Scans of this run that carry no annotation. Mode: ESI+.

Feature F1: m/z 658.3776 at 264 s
mz,intensity
80.0544,7
89.0594,32
102.0661,12
124.0800,23
133.0853,100
134.0883,7
144.0761,54
146.0934,7
155.0968,8
166.0891,34
175.0942,6
177.1113,55
188.1024,24
210.1147,8
221.1364,21
232.1295,9
265.1617,6
569.3099,6

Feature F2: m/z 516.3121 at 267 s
mz,intensity
58.0427,13
73.0291,17
80.0542,13
89.0597,53
102.0669,44
124.0794,46
133.0850,100
144.0747,20
146.0935,22
155.0978,7
166.0887,8
177.1100,34
196.0825,8
221.1344,11
277.0997,9
393.2089,10
437.2355,9
481.2562,13

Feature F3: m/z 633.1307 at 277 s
mz,intensity
73.0291,10
80.0546,17
87.0452,10
89.0597,52
102.0669,49
111.0724,7
117.0905,8
124.0801,47
131.0693,7
133.0851,100
144.0776,9
146.0926,20
155.0968,8
166.0896,6
168.1073,6
175.0924,5
177.1113,47
221.1371,10

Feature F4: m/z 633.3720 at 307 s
mz,intensity
73.0298,16
89.0613,48
102.0668,52
124.0801,45
133.0851,100
144.0746,18
146.0924,21
155.0983,13
166.0886,20
168.1063,12
177.1109,48
347.1277,43
365.1365,46
366.1407,14
375.1989,13
506.1938,17
508.2115,19
631.2781,70

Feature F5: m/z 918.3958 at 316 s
mz,intensity
86.0962,64
101.0714,54
120.0790,100
121.0840,40
129.1022,81
136.0738,99
183.1507,41
211.1430,50
242.1477,61
249.1271,63
261.1604,44
315.1259,43
326.1682,95
355.2345,43
428.2101,54
794.4026,68
795.3994,51
907.4866,48

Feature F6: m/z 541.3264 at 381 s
mz,intensity
60.0852,4
104.1056,40
146.9815,23
339.2866,14
340.2903,7
485.2607,100
486.2675,14
504.3436,12

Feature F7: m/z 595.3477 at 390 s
mz,intensity
89.0578,7
121.0670,5
133.0851,17
144.0749,20
166.0864,6
177.1095,8
247.2017,6
291.2298,6
407.1991,12
451.2295,8
495.2450,6
551.3170,9
551.6511,5
569.3138,5
593.3387,27
593.6720,23
595.3439,100

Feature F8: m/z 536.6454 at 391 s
mz,intensity
89.0590,16
121.0629,10
133.0819,15
184.0712,28
199.0948,8
247.2015,14
451.2307,18
525.2820,8
534.6390,64
534.9692,55
536.6451,100

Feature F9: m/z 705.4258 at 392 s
mz,intensity
89.0599,4
121.0635,3
133.0845,9
144.0766,5
147.0793,2
155.0966,2
177.1117,5
221.1373,3
232.1268,2
247.2048,8
291.2353,3
407.2011,3
451.2288,3
495.2514,3
702.4094,4
702.9059,2
703.4137,3
705.4190,100

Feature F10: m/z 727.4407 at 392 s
mz,intensity
89.0589,4
102.0668,2
121.0661,3
124.0810,2
133.0845,10
144.0773,4
166.0908,6
177.1109,7
188.1033,2
247.2030,10
291.2313,5
407.2021,3
451.2266,5
495.2574,3
724.4269,7
724.9277,6
725.4366,4
727.4310,100

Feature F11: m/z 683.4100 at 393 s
mz,intensity
89.0609,3
102.0684,2
124.0798,2
133.0851,9
135.0799,2
144.0781,3
166.0898,2
177.1095,4
188.1038,2
247.2048,6
291.2299,4
407.2054,3
451.2272,3
495.2530,3
680.3956,5
680.8976,3
681.4003,3
683.4057,100

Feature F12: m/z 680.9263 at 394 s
mz,intensity
89.0589,60
121.0623,68
124.0813,28
133.0835,100
144.0742,55
147.0793,31
165.0926,39
166.0906,45
177.1118,59
188.1041,24
247.2067,99
248.2098,23
291.2307,46
451.2266,80
495.2550,34

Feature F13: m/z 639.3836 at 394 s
mz,intensity
89.0603,4
121.0635,3
124.0791,2
133.0860,5
144.0772,1
147.0784,2
166.0892,2
177.1092,3
247.2018,4
291.2303,4
363.1738,2
451.2265,2
495.2557,2
602.0198,3
636.3709,9
636.8744,6
637.3700,3
639.3782,100

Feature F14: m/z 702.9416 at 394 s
mz,intensity
89.0611,44
102.0668,30
121.0640,59
133.0847,81
144.0761,46
166.0954,39
177.1123,53
221.1356,31
247.2060,100
291.2354,52
451.2294,42
644.0016,44
657.3591,30

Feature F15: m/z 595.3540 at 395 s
mz,intensity
89.0635,2
121.0659,4
133.0862,6
147.0789,3
177.1103,6
210.1231,2
247.2032,6
291.2316,3
451.2299,4
592.3411,8
592.8503,6
593.3462,5
595.3518,100

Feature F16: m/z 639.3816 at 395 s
mz,intensity
89.0596,4
133.0844,12
177.1131,6
188.1000,6
247.2082,7
291.2394,4
602.0259,4
613.3168,4
636.3658,19
636.8698,7
639.3813,100

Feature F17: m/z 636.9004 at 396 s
mz,intensity
124.0790,56
133.0856,97
177.1079,72
247.2057,100
291.2266,65

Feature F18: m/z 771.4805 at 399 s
mz,intensity
177.1080,1
771.4812,100

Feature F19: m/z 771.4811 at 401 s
mz,intensity
768.5350,4
771.4838,100

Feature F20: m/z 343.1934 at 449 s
mz,intensity
71.9515,4
123.0129,2
128.9888,2
153.0101,2
155.0394,3
171.0323,3
183.0328,2
189.0436,4
201.0417,3
211.0623,5
229.0711,2
241.0722,3
245.0815,2
251.0947,2
263.0945,3
267.1266,2
343.1939,100

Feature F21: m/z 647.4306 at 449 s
mz,intensity
327.2156,1
343.1932,100
344.1503,1
344.1965,21
345.1969,3
361.2029,39
362.2059,8
363.2002,1
645.4186,1

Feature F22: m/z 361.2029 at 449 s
mz,intensity
130.9948,8
140.9862,6
164.9971,13
174.9914,9
178.9790,11
185.0074,7
186.9880,6
189.0057,9
191.0122,7
192.9930,8
199.0066,10
319.1944,20
337.2035,100
338.2069,16
343.1901,6
355.2111,14
356.2205,7
359.1679,6

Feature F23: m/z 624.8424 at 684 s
mz,intensity
90.9760,2
158.9622,4
216.9204,4
218.9192,1
226.9516,4
331.9531,1
393.9655,3
413.9758,2
415.9671,1
455.9873,2
475.9896,2
477.9847,5
540.0040,11
541.0099,2
558.0125,4
622.0251,100
623.0289,15

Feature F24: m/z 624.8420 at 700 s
mz,intensity
158.9620,3
216.9216,4
218.9187,2
226.9495,8
294.9383,2
393.9643,4
413.9722,3
415.9709,2
455.9860,2
457.9789,2
475.9905,4
477.9829,3
539.9998,11
541.0058,2
558.0101,4
559.0179,1
622.0243,100
623.0277,14

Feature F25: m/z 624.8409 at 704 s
mz,intensity
90.9764,3
158.9619,3
216.9217,4
218.9176,3
226.9501,6
331.9469,1
393.9667,3
413.9732,2
455.9899,1
475.9918,2
477.9852,4
540.0028,11
540.9994,2
558.0136,4
622.0251,100
623.0276,14

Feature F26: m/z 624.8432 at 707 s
mz,intensity
90.9759,2
158.9637,3
216.9197,7
226.9517,9
289.9442,1
331.9467,1
393.9667,2
413.9754,2
415.9671,1
455.9866,3
457.9824,2
475.9897,3
477.9858,3
540.0015,11
541.0025,2
558.0119,4
622.0240,100
623.0277,16

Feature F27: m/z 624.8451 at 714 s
mz,intensity
90.9750,1
158.9621,5
216.9190,4
218.9165,1
226.9517,6
227.9587,1
290.9240,1
294.9354,2
351.9632,1
393.9707,2
413.9712,3
455.9845,1
475.9911,3
477.9857,3
539.9993,10
558.0120,4
622.0247,100
623.0266,15

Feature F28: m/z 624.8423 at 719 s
mz,intensity
158.9639,3
216.9206,3
218.9189,1
226.9492,4
393.9645,2
413.9737,1
415.9706,2
455.9809,2
475.9973,2
477.9857,4
539.9993,11
541.0032,3
558.0115,4
622.0250,100
623.0267,16

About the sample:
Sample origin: Homo sapiens
Instrument: impact
Clinical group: inflammatory bowel disease
Material: intestinal biopsy
Keywords: IBD, Biopsy, GNPS, metabolomics
MassIVE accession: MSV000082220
